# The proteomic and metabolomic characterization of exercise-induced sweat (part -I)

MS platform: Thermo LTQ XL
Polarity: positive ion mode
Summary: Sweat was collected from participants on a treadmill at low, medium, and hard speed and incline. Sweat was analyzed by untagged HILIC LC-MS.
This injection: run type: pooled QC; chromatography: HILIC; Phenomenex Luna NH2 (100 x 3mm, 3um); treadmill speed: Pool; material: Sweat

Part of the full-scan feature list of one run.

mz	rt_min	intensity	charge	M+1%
72.080	7.88	1.6e5	-	-
90.055	7.89	1.5e5	-	-
186.875	7.93	1.9e5	-	-
75.100	7.96	1.8e5	-	-
195.123	7.97	2.0e5	-	-
90.091	7.98	1.5e5	-	-
86.096	8.00	1.3e5	-	-
116.070	8.04	1.6e5	-	-
72.081	8.06	1.5e5	-	-
186.880	8.10	2.2e5	-	-
139.118	8.12	2.9e5	-	-
116.070	8.13	1.6e5	-	-
151.035	8.14	2.5e6	1	11
110.008	8.15	3.6e5	-	-
153.033	8.15	3.2e5	-	-
90.055	8.22	2.1e5	-	-
116.070	8.22	1.5e5	-	-
186.881	8.22	1.7e5	-	-
72.080	8.23	1.3e5	-	-
90.055	8.25	1.9e5	-	-
195.122	8.26	2.3e5	-	-
90.055	8.31	1.8e5	-	-
75.100	8.39	1.7e5	-	-
124.086	8.40	1.2e5	-	-
90.055	8.41	1.8e5	-	-
116.070	8.41	1.2e5	-	-
87.091	8.42	2.3e5	-	-
83.060	8.43	1.2e5	-	-
116.070	8.46	1.3e5	-	-
90.055	8.50	1.8e5	-	-
186.863	8.50	1.7e5	-	-
86.096	8.50	1.3e5	-	-
74.096	8.52	3.6e6	1	5
186.875	8.54	1.9e5	-	-
186.870	8.58	1.8e5	-	-
90.055	8.61	1.5e5	-	-
86.096	8.63	1.3e5	-	-
186.870	8.63	2.0e5	-	-
87.091	8.66	1.9e5	-	-
75.100	8.67	1.8e5	-	-
186.885	8.67	2.0e5	-	-
115.087	8.67	1.3e5	-	-
86.096	8.73	1.4e5	-	-
115.086	8.77	3.1e5	-	-
90.055	8.77	2.3e5	-	-
116.070	8.77	1.6e5	-	-
90.092	8.85	1.4e5	-	-
75.100	8.85	1.9e5	-	-
116.070	8.90	1.4e5	-	-
90.091	8.93	1.6e5	-	-
186.865	8.95	1.8e5	-	-
87.092	9.05	2.0e5	-	-
186.870	9.07	2.6e5	-	-
75.100	9.09	1.8e5	-	-
116.070	9.09	1.5e5	-	-
90.055	9.10	1.9e5	-	-
75.100	9.12	1.4e5	-	-
195.122	9.15	2.0e5	-	-
186.865	9.16	2.0e5	-	-
195.123	9.18	2.1e5	-	-
186.872	9.18	1.9e5	-	-
195.122	9.22	2.1e5	-	-
90.055	9.25	1.5e5	-	-
75.100	9.28	1.5e5	-	-
87.091	9.32	1.8e5	-	-
195.122	9.35	1.8e5	-	-
186.889	9.37	1.7e5	-	-
90.055	9.37	2.0e5	-	-
186.869	9.40	2.1e5	-	-
195.122	9.41	1.3e5	-	-
124.087	9.45	1.4e5	-	-
186.875	9.48	2.0e5	-	-
75.100	9.49	1.8e5	-	-
195.122	9.52	1.9e5	-	-
90.055	9.52	1.4e5	-	-
87.091	9.56	2.1e5	-	-
90.055	9.57	2.2e5	-	-
195.123	9.62	1.7e5	-	-
90.055	9.63	1.5e5	-	-
100.112	9.65	7.3e5	-	-
195.122	9.68	2.2e5	-	-
186.885	9.73	2.1e5	-	-
87.091	9.73	1.6e5	-	-
90.055	9.82	2.0e5	-	-
195.122	9.83	2.0e5	-	-
186.859	9.85	1.7e5	-	-
87.091	9.86	1.9e5	-	-
75.100	9.93	2.0e5	-	-
186.879	9.98	2.0e5	-	-
195.123	10.01	2.1e5	-	-
75.100	10.01	1.6e5	-	-
74.060	10.02	2.9e5	-	-
87.091	10.04	2.1e5	-	-
195.122	10.09	1.7e5	-	-
186.873	10.09	2.1e5	-	-
75.100	10.12	2.1e5	-	-
102.127	10.12	1.3e5	-	-
186.880	10.14	2.5e5	-	-
90.055	10.14	1.9e5	-	-
186.883	10.18	2.3e5	-	-
87.092	10.21	1.8e5	-	-
75.100	10.22	1.7e5	-	-
195.123	10.25	1.6e5	-	-
90.055	10.27	2.4e5	-	-
75.099	10.33	1.6e5	-	-
195.122	10.35	1.8e5	-	-
186.883	10.38	1.7e5	-	-
74.060	10.40	2.3e5	-	-
186.875	10.51	2.1e5	-	-
195.123	10.51	1.5e5	-	-
186.864	10.52	2.2e5	-	-
90.055	10.54	2.2e5	-	-
186.866	10.58	1.9e5	-	-
139.119	10.60	3.4e5	-	-
74.060	10.62	1.8e5	-	-
74.060	10.66	1.8e5	-	-
171.005	10.66	2.2e5	-	-
167.012	10.67	7.0e6	-	-
208.039	10.68	2.0e5	-	-
168.016	10.68	3.8e5	-	-
61.039	10.68	2.6e5	-	-
185.024	10.68	1.7e5	-	-
102.033	10.69	3.0e5	-	-
124.100	10.69	4.0e5	-	-
132.102	10.70	9.3e5	-	-
139.119	10.70	8.4e5	-	-
116.070	10.70	2.6e5	-	-
213.018	10.71	4.4e5	-	-
193.974	10.71	1.4e5	-	-
214.916	10.71	1.6e5	-	-
81.521	10.71	1.5e5	-	-
125.986	10.72	2.5e6	-	-
255.944	10.72	5.5e5	-	-
90.526	10.73	2.0e5	-	-
171.991	10.73	2.7e5	-	-
171.005	10.73	1.7e5	-	-
90.055	10.73	8.9e5	-	-
84.959	10.74	2.3e5	-	-
102.034	10.75	2.4e5	-	-
208.039	10.77	1.9e5	-	-
195.123	10.77	1.4e5	-	-
116.070	10.77	1.8e5	-	-
74.060	10.78	1.8e5	-	-
102.033	10.79	1.6e5	-	-
186.847	10.79	1.4e5	-	-
186.879	10.82	2.2e5	-	-
116.070	10.82	1.8e5	-	-
186.904	10.83	1.6e5	-	-
74.060	10.87	2.3e5	-	-
124.099	10.88	2.0e5	-	-
186.866	10.90	1.9e5	-	-
74.060	10.91	1.9e5	-	-
76.039	10.93	1.4e5	-	-
124.100	10.94	2.2e5	-	-
186.868	10.95	2.3e5	-	-
186.858	10.98	2.1e5	-	-
115.086	11.00	1.9e5	-	-
83.060	11.03	1.3e5	-	-
74.060	11.04	1.7e5	-	-
186.893	11.04	1.5e5	-	-
186.883	11.11	1.8e5	-	-
83.060	11.11	1.5e5	-	-
74.060	11.16	1.7e5	-	-
76.039	11.17	2.4e5	-	-
122.084	11.22	1.5e5	-	-
116.070	11.22	2.2e5	-	-
186.886	11.24	2.5e5	-	-
186.875	11.26	2.3e5	-	-
72.080	11.29	1.3e5	-	-
115.086	11.30	2.3e5	-	-
122.084	11.30	1.7e5	-	-
94.062	11.31	2.0e5	-	-
116.070	11.34	2.0e5	-	-
115.087	11.34	1.6e5	-	-
139.119	11.35	9.0e5	-	-
122.084	11.35	1.8e5	-	-
86.096	11.35	1.5e5	-	-
116.070	11.38	2.2e5	-	-
94.062	11.39	2.3e5	-	-
122.084	11.40	2.1e5	-	-
132.102	11.41	9.0e5	-	-
186.864	11.42	2.1e5	-	-
74.060	11.46	2.1e5	-	-
115.086	11.47	3.0e5	-	-
61.039	11.50	3.0e5	-	-
74.060	11.51	1.8e5	-	-
186.864	11.53	2.3e5	-	-
116.070	11.54	2.2e5	-	-
125.986	11.56	2.3e5	-	-
186.874	11.59	2.3e5	-	-
94.062	11.59	2.2e5	-	-
76.039	11.60	2.7e5	-	-
74.060	11.65	1.4e5	-	-
87.091	11.67	1.2e5	-	-
61.039	11.68	2.1e5	-	-
115.086	11.69	1.4e5	-	-
124.100	11.70	7.2e5	-	-
72.081	11.72	1.7e5	-	-
90.055	11.72	2.8e6	-	-
139.119	11.72	1.2e6	-	-
